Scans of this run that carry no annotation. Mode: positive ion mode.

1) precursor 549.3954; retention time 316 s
55.055 (72)  67.055 (75)  69.071 (81)  81.071 (96)  95.086 (97)
183.117 (74)  195.117 (98)  209.133 (100)  223.149 (73)  549.395 (92)

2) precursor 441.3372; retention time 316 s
81.071 (69)  95.086 (100)  107.086 (26)  109.102 (53)  121.101 (31)
123.117 (45)  135.117 (26)  137.133 (92)  147.117 (25)  215.143 (22)

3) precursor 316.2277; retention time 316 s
88.076 (8)  97.065 (4)  106.087 (5)  122.097 (5)  174.128 (5)
188.143 (5)  220.170 (16)  255.231 (4)  298.217 (11)  316.228 (100)

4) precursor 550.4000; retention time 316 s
55.055 (80)  67.055 (62)  69.071 (75)  81.071 (93)  95.086 (97)
195.117 (83)  207.117 (63)  209.133 (100)  221.133 (64)  271.060 (69)

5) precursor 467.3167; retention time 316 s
95.086 (49)  107.086 (42)  119.086 (62)  121.102 (42)  145.101 (54)
173.133 (35)  187.148 (100)  201.165 (36)  403.301 (36)  421.313 (38)

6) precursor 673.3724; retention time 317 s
55.004 (2)  203.032 (11)  276.260 (2)  278.248 (3)  444.698 (2)
493.329 (20)  589.244 (2)  629.383 (3)  631.404 (2)  673.372 (100)

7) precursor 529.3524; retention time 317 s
95.086 (47)  119.086 (64)  121.101 (44)  133.101 (45)  175.148 (81)
187.148 (72)  189.164 (100)  217.159 (47)  483.346 (45)  529.354 (95)

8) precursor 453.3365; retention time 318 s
95.086 (100)  107.086 (77)  109.101 (69)  119.086 (75)  121.101 (68)
159.117 (63)  175.148 (68)  187.148 (62)  189.164 (70)  201.164 (71)

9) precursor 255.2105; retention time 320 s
109.101 (17)  119.086 (20)  133.101 (18)  147.117 (25)  157.101 (19)
159.117 (20)  171.117 (28)  185.132 (41)  199.148 (45)  255.210 (100)

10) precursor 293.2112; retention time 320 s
55.055 (60)  67.055 (34)  81.034 (35)  81.070 (28)  83.086 (100)
107.049 (38)  111.081 (28)  145.101 (35)  163.112 (41)  173.096 (28)

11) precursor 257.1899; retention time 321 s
95.086 (37)  145.101 (62)  157.101 (59)  159.117 (88)  169.101 (29)
175.112 (39)  183.117 (37)  201.127 (39)  239.179 (46)  257.190 (100)

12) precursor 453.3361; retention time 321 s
95.086 (100)  107.086 (91)  109.102 (77)  119.086 (81)  121.101 (82)
133.101 (72)  175.148 (69)  187.148 (73)  189.164 (78)  201.164 (83)

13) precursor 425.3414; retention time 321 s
63.960 (65)  81.070 (63)  95.086 (100)  107.086 (62)  109.102 (70)
121.101 (79)  133.101 (80)  135.117 (69)  147.117 (72)  161.132 (92)

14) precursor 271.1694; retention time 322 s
67.055 (11)  81.070 (10)  128.062 (13)  129.070 (23)  131.086 (9)
143.086 (100)  145.065 (20)  157.101 (19)  159.080 (20)  271.169 (64)

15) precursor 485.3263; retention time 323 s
95.086 (44)  121.102 (41)  175.148 (95)  187.148 (57)  189.164 (100)
217.159 (57)  249.148 (43)  421.309 (51)  439.321 (68)  485.324 (62)

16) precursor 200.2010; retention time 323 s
57.071 (9)  69.070 (2)  71.086 (4)  74.061 (6)  83.086 (2)
88.076 (22)  102.092 (14)  116.107 (4)  128.951 (2)  200.201 (100)

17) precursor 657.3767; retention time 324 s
187.036 (88)  330.990 (3)  493.328 (42)  657.377 (100)

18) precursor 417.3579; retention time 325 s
67.055 (47)  69.070 (34)  81.070 (87)  83.086 (33)  95.086 (100)
97.102 (26)  109.101 (58)  121.101 (26)  123.117 (33)  135.117 (25)

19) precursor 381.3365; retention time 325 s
67.055 (51)  69.070 (37)  81.070 (86)  83.086 (30)  95.086 (100)
97.102 (24)  109.101 (59)  121.101 (23)  123.117 (26)  135.117 (22)

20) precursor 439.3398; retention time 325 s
95.086 (21)  107.086 (12)  109.101 (13)  119.086 (11)  121.101 (13)
147.116 (10)  189.164 (12)  203.180 (19)  421.314 (13)  439.338 (100)

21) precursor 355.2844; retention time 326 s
55.055 (64)  57.034 (33)  67.055 (68)  69.070 (97)  81.070 (96)
83.086 (76)  93.070 (30)  95.086 (100)  97.101 (37)  109.101 (43)

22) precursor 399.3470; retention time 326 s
67.055 (46)  69.070 (35)  81.070 (93)  83.086 (30)  95.086 (100)
97.101 (27)  109.101 (61)  121.101 (29)  123.117 (29)  135.117 (25)

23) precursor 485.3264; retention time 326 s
95.086 (54)  121.101 (60)  149.132 (64)  175.148 (62)  187.148 (49)
189.163 (69)  249.148 (47)  421.310 (80)  467.316 (100)  485.325 (57)

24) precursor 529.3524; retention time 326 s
95.086 (42)  119.086 (43)  175.148 (69)  187.148 (43)  189.164 (65)
215.143 (56)  217.159 (35)  405.315 (51)  451.320 (100)  469.334 (48)

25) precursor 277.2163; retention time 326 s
67.055 (38)  79.055 (48)  81.070 (59)  93.070 (100)  95.086 (55)
107.086 (86)  121.101 (82)  135.117 (92)  149.132 (92)  277.216 (44)

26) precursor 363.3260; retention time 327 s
67.055 (62)  69.070 (34)  81.070 (99)  83.086 (25)  95.086 (100)
97.102 (19)  109.101 (55)  121.101 (27)  123.117 (24)  135.117 (19)

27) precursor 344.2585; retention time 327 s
81.070 (16)  93.070 (9)  95.086 (16)  107.085 (11)  109.102 (10)
121.101 (16)  135.117 (9)  201.164 (11)  227.179 (9)  255.232 (100)

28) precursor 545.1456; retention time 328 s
427.082 (29)  429.100 (23)  441.099 (15)  445.092 (31)  456.084 (21)
459.108 (100)  460.113 (20)  470.100 (23)  471.109 (43)  487.103 (61)

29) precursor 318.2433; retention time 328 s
67.055 (28)  79.055 (18)  81.071 (35)  93.070 (34)  95.086 (30)
107.086 (33)  121.101 (24)  135.117 (28)  149.133 (28)  318.243 (100)

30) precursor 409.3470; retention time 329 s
81.070 (70)  95.086 (100)  107.086 (62)  109.101 (65)  121.101 (65)
135.117 (46)  147.117 (42)  149.132 (62)  163.148 (45)  187.148 (59)

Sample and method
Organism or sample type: Euphorbiaceae
Acquired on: Q-Exactive Plus
Study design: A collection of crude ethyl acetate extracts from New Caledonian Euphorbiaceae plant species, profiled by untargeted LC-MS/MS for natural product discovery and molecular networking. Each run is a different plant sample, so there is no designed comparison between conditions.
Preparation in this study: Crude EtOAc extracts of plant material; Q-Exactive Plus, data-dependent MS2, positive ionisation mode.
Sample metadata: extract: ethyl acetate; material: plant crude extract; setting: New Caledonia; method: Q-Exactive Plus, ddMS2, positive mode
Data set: New Caledonian Euphorbiaceae part1
MassIVE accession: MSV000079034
